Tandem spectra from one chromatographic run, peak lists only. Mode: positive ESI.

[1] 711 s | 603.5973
585.192 ... 29
560.217 ... 27
559.242 ... 100
541.285 ... 30
516.293 ... 20
515.273 ... 59
365.211 ... 11
349.149 ... 21
313.121 ... 35
269.080 ... 11

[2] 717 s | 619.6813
603.253 ... 13
601.212 ... 73
600.640 ... 9
576.200 ... 41
575.188 ... 100
557.152 ... 23
410.192 ... 8
409.207 ... 21
365.048 ... 14
329.076 ... 12

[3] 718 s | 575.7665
564.709 ... 33
562.240 ... 50
559.302 ... 36
557.306 ... 37
556.387 ... 42
531.225 ... 100
530.274 ... 98
513.232 ... 61
487.154 ... 30
313.117 ... 32

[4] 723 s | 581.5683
564.205 ... 31
563.187 ... 100
546.197 ... 29
545.209 ... 90
536.222 ... 10
535.210 ... 19
527.165 ... 10
291.097 ... 24
273.111 ... 32
203.032 ... 9

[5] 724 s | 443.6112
427.318 ... 64
425.270 ... 100
411.745 ... 39
411.397 ... 29
407.327 ... 33
402.152 ... 54
382.222 ... 35
319.905 ... 35
286.930 ... 30
248.089 ... 33

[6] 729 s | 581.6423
564.177 ... 19
563.211 ... 61
546.205 ... 40
545.226 ... 100
536.233 ... 12
535.289 ... 39
527.250 ... 9
501.289 ... 10
291.137 ... 18
273.135 ... 15

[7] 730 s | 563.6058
546.178 ... 29
545.225 ... 100
536.234 ... 9
535.228 ... 28
527.294 ... 16
517.241 ... 13
501.270 ... 17
475.257 ... 7
369.221 ... 7
273.149 ... 8

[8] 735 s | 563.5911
546.172 ... 34
545.207 ... 100
544.751 ... 6
536.242 ... 9
535.232 ... 14
527.266 ... 8
517.254 ... 12
501.278 ... 12
327.148 ... 7
273.123 ... 8

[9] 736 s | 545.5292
528.211 ... 32
527.223 ... 100
518.272 ... 36
517.255 ... 82
503.173 ... 17
501.225 ... 39
499.234 ... 44
370.195 ... 15
369.135 ... 53
327.170 ... 16

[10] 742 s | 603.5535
585.191 ... 28
560.237 ... 34
559.260 ... 100
541.258 ... 30
516.291 ... 23
515.264 ... 55
365.186 ... 13
349.170 ... 10
313.128 ... 28
269.174 ... 13

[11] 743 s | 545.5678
528.264 ... 40
527.247 ... 100
518.192 ... 26
517.238 ... 87
503.144 ... 12
501.230 ... 26
500.196 ... 12
499.248 ... 18
369.178 ... 48
327.119 ... 19

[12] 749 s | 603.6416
585.214 ... 33
560.310 ... 33
559.257 ... 100
541.288 ... 18
516.264 ... 18
515.277 ... 59
365.168 ... 10
349.185 ... 14
313.141 ... 25
269.160 ... 9

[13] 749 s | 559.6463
543.322 ... 6
542.257 ... 18
541.218 ... 23
517.283 ... 12
516.316 ... 25
515.293 ... 100
365.178 ... 12
323.149 ... 5
313.034 ... 6
258.983 ... 6

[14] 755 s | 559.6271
542.240 ... 14
541.266 ... 54
517.262 ... 14
516.267 ... 31
515.284 ... 100
514.201 ... 10
513.381 ... 32
365.194 ... 17
313.104 ... 14
269.081 ... 7

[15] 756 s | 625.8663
583.275 ... 19
563.205 ... 48
546.208 ... 29
545.235 ... 100
535.245 ... 28
527.192 ... 19
517.248 ... 20
501.246 ... 18
291.184 ... 17
273.090 ... 23

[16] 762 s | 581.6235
564.205 ... 32
563.203 ... 81
546.242 ... 39
545.212 ... 100
538.275 ... 13
537.239 ... 42
535.211 ... 21
501.283 ... 15
291.134 ... 23
273.126 ... 31

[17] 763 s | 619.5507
603.261 ... 18
602.349 ... 27
601.318 ... 69
576.264 ... 17
575.170 ... 43
574.268 ... 41
573.837 ... 16
573.149 ... 100
572.770 ... 31
273.180 ... 19

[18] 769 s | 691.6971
689.387 ... 97
688.323 ... 44
687.338 ... 100
671.432 ... 34
577.271 ... 37
575.350 ... 49
563.243 ... 33
550.511 ... 30
549.508 ... 94
350.166 ... 46

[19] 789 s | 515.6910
472.115 ... 20
449.022 ... 19
427.241 ... 17
400.243 ... 45
359.210 ... 51
346.865 ... 39
305.030 ... 100
272.178 ... 61
261.084 ... 12
182.897 ... 22

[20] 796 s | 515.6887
512.193 ... 45
511.168 ... 100
499.391 ... 70
497.152 ... 44
482.459 ... 47
471.305 ... 59
399.204 ... 92
397.459 ... 47
372.173 ... 41
333.161 ... 62

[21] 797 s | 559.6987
555.224 ... 13
543.280 ... 6
542.193 ... 5
541.256 ... 19
516.287 ... 29
515.279 ... 100
484.178 ... 7
434.124 ... 6
367.250 ... 11
363.224 ... 6

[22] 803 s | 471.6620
458.866 ... 52
455.291 ... 59
454.149 ... 50
452.217 ... 68
430.336 ... 76
425.273 ... 67
420.116 ... 100
386.201 ... 47
379.210 ... 52
323.959 ... 48

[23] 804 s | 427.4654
409.309 ... 61
408.370 ... 100
407.300 ... 57
397.006 ... 16
391.276 ... 26
383.187 ... 17
313.108 ... 41
309.258 ... 28
215.031 ... 18
187.157 ... 16

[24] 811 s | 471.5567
467.187 ... 38
453.296 ... 38
431.077 ... 33
429.204 ... 32
427.499 ... 35
425.266 ... 44
393.099 ... 45
345.086 ... 76
192.897 ... 34
172.054 ... 100

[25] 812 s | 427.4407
410.286 ... 66
409.299 ... 100
408.411 ... 38
391.264 ... 31
381.291 ... 22
378.794 ... 13
315.143 ... 13
309.290 ... 24
301.206 ... 23
285.185 ... 19

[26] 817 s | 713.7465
670.327 ... 11
669.325 ... 25
633.207 ... 16
632.225 ... 45
617.215 ... 17
562.205 ... 39
561.213 ... 100
503.268 ... 13
442.169 ... 9
441.194 ... 34

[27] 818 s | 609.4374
581.397 ... 6
565.288 ... 4
355.989 ... 6
355.027 ... 22
353.361 ... 4
332.110 ... 18
331.119 ... 100
313.141 ... 13
268.921 ... 6

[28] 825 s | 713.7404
697.389 ... 27
695.295 ... 31
669.336 ... 33
668.360 ... 13
633.177 ... 13
632.235 ... 40
603.259 ... 18
562.200 ... 34
561.242 ... 100
441.209 ... 34

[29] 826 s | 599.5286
597.422 ... 40
583.310 ... 26
582.501 ... 50
581.376 ... 100
555.197 ... 55
537.359 ... 36
515.436 ... 29
497.352 ... 24
366.992 ... 22
245.158 ... 19

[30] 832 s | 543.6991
527.225 ... 23
526.296 ... 17
525.412 ... 61
524.303 ... 24
498.224 ... 18
497.412 ... 100
428.363 ... 19
349.127 ... 27
305.141 ... 20
244.155 ... 21

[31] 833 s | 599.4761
597.487 ... 23
583.462 ... 27
582.494 ... 100
581.407 ... 17
581.280 ... 50
555.202 ... 32
319.077 ... 23
263.059 ... 67
245.131 ... 29
221.019 ... 18

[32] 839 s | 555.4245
538.354 ... 19
538.109 ... 24
537.271 ... 100
520.270 ... 32
519.309 ... 76
501.214 ... 33
448.208 ... 20
447.191 ... 48
265.160 ... 73
247.115 ... 38

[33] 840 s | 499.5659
489.085 ... 36
483.314 ... 32
482.298 ... 25
481.155 ... 25
477.774 ... 30
471.336 ... 25
455.312 ... 46
453.295 ... 100
399.291 ... 32
355.122 ... 24

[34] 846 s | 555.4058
539.261 ... 20
538.162 ... 28
537.437 ... 35
537.162 ... 100
536.295 ... 19
519.298 ... 19
511.222 ... 31
501.256 ... 17
447.226 ... 18
265.152 ... 46

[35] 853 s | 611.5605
567.308 ... 10
555.286 ... 10
356.980 ... 14
356.057 ... 10
354.986 ... 39
332.112 ... 22
331.121 ... 100
327.202 ... 12
313.124 ... 25
311.284 ... 12

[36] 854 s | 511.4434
493.331 ... 100
492.354 ... 50
491.247 ... 63
467.165 ... 73
465.353 ... 49
465.121 ... 50
371.115 ... 54
343.158 ... 56
327.156 ... 81
283.110 ... 63

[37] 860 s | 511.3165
493.413 ... 97
493.160 ... 52
492.353 ... 37
467.206 ... 100
465.284 ... 38
371.115 ... 34
341.117 ... 35
327.126 ... 76
283.053 ... 63
177.067 ... 33

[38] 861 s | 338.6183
322.284 ... 19
321.297 ... 100
304.286 ... 18
303.293 ... 89
268.241 ... 6
247.237 ... 6
233.178 ... 6
163.092 ... 7
149.086 ... 11
135.100 ... 8

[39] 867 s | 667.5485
651.395 ... 3
650.345 ... 7
649.360 ... 18
625.426 ... 7
624.378 ... 41
623.364 ... 100
405.161 ... 4
377.174 ... 8
313.111 ... 9
269.086 ... 4

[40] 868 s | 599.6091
583.364 ... 15
582.273 ... 18
581.199 ... 41
580.486 ... 12
556.290 ... 30
555.247 ... 100
531.269 ... 12
432.241 ... 24
263.057 ... 18
221.046 ... 24

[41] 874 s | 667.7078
650.417 ... 11
649.356 ... 24
648.438 ... 6
625.342 ... 8
624.325 ... 37
623.416 ... 100
621.219 ... 6
405.134 ... 3
377.246 ... 6
313.105 ... 13

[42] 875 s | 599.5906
582.410 ... 45
581.290 ... 89
557.312 ... 42
556.111 ... 32
555.207 ... 100
554.381 ... 35
511.202 ... 50
433.280 ... 53
432.216 ... 95
399.235 ... 33

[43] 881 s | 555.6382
537.366 ... 35
537.138 ... 41
536.357 ... 57
513.326 ... 35
511.229 ... 66
371.147 ... 34
327.191 ... 45
300.184 ... 26
299.150 ... 24
298.294 ... 100

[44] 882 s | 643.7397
627.361 ... 41
626.287 ... 11
625.272 ... 17
601.356 ... 100
599.498 ... 8
599.192 ... 10
598.413 ... 9
573.443 ... 14
559.232 ... 10
355.272 ... 49

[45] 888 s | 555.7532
537.383 ... 54
536.326 ... 55
513.436 ... 100
511.090 ... 66
485.318 ... 29
431.105 ... 30
412.038 ... 27
371.131 ... 58
299.306 ... 55
298.240 ... 68

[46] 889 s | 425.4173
423.174 ... 100
408.363 ... 19
408.170 ... 27
407.306 ... 52
357.129 ... 33
338.053 ... 14
329.200 ... 14
250.866 ... 16
239.051 ... 15
215.106 ... 21

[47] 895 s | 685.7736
683.363 ... 45
668.336 ... 28
667.474 ... 100
662.272 ... 22
641.346 ... 28
640.221 ... 55
639.767 ... 23
639.370 ... 30
599.308 ... 34
571.335 ... 21

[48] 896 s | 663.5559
608.358 ... 25
607.334 ... 100
553.287 ... 4
552.306 ... 37
551.285 ... 92
550.260 ... 4
549.291 ... 12
496.225 ... 21
495.259 ... 39
336.172 ... 8

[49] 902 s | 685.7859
683.444 ... 25
667.632 ... 27
667.102 ... 33
649.327 ... 17
641.339 ... 22
640.294 ... 100
599.326 ... 46
598.233 ... 17
431.105 ... 15
397.264 ... 19

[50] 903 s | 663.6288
608.311 ... 30
607.325 ... 100
553.314 ... 5
552.261 ... 37
551.289 ... 83
549.281 ... 16
496.254 ... 18
495.277 ... 30
449.253 ... 6
336.127 ... 10

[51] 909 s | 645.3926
643.263 ... 100
628.340 ... 4
627.396 ... 14
603.535 ... 3
602.390 ... 16
601.435 ... 41
573.406 ... 4
489.392 ... 4
356.332 ... 4
355.260 ... 21

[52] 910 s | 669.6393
652.425 ... 11
651.428 ... 20
627.497 ... 5
626.403 ... 42
625.427 ... 100
624.379 ... 8
623.195 ... 8
389.116 ... 4
379.273 ... 9
313.123 ... 9

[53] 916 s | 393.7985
335.210 ... 12
323.230 ... 11
322.246 ... 8
269.140 ... 36
268.152 ... 100
267.164 ... 19
251.167 ... 8
211.096 ... 8
199.140 ... 7
134.111 ... 18

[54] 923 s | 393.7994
375.262 ... 6
335.379 ... 11
323.238 ... 10
309.144 ... 8
269.153 ... 40
268.141 ... 100
267.149 ... 19
251.147 ... 6
211.133 ... 9
134.119 ... 19

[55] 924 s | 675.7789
640.997 ... 36
594.210 ... 25
564.289 ... 29
563.279 ... 100
541.254 ... 50
449.250 ... 40
419.145 ... 58
392.286 ... 32
350.176 ... 30
336.130 ... 88

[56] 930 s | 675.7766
641.052 ... 33
564.278 ... 17
563.277 ... 83
549.233 ... 43
463.235 ... 35
449.204 ... 16
354.209 ... 16
350.174 ... 46
336.131 ... 100
218.049 ... 19

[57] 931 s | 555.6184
539.314 ... 23
537.198 ... 16
513.353 ... 92
511.186 ... 30
493.230 ... 17
467.234 ... 14
314.076 ... 14
313.144 ... 100
299.369 ... 17
298.313 ... 49

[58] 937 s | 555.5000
539.320 ... 36
536.520 ... 25
513.300 ... 27
512.184 ... 69
511.201 ... 67
509.231 ... 35
371.141 ... 42
313.148 ... 42
298.254 ... 100
214.995 ... 37

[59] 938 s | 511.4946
495.280 ... 68
493.376 ... 97
467.217 ... 100
465.279 ... 36
371.295 ... 35
343.106 ... 77
327.177 ... 80
303.108 ... 42
284.164 ... 34
283.113 ... 96

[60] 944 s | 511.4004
509.174 ... 33
495.214 ... 42
467.192 ... 100
465.187 ... 37
449.174 ... 35
428.227 ... 57
371.278 ... 42
343.099 ... 66
303.068 ... 36
283.146 ... 66

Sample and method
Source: Fungi
Mass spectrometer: amaZon X
Preparation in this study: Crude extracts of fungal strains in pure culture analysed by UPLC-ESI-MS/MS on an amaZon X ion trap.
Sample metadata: method: UPLC-ESI-MS/MS, amaZon X; material: crude extract of pure fungal culture; setting: root endosphere isolate
Study: Metabolomics-based chemotaxonomy of root endophytic fungi - UPLC-ESI-MS/MS dataset
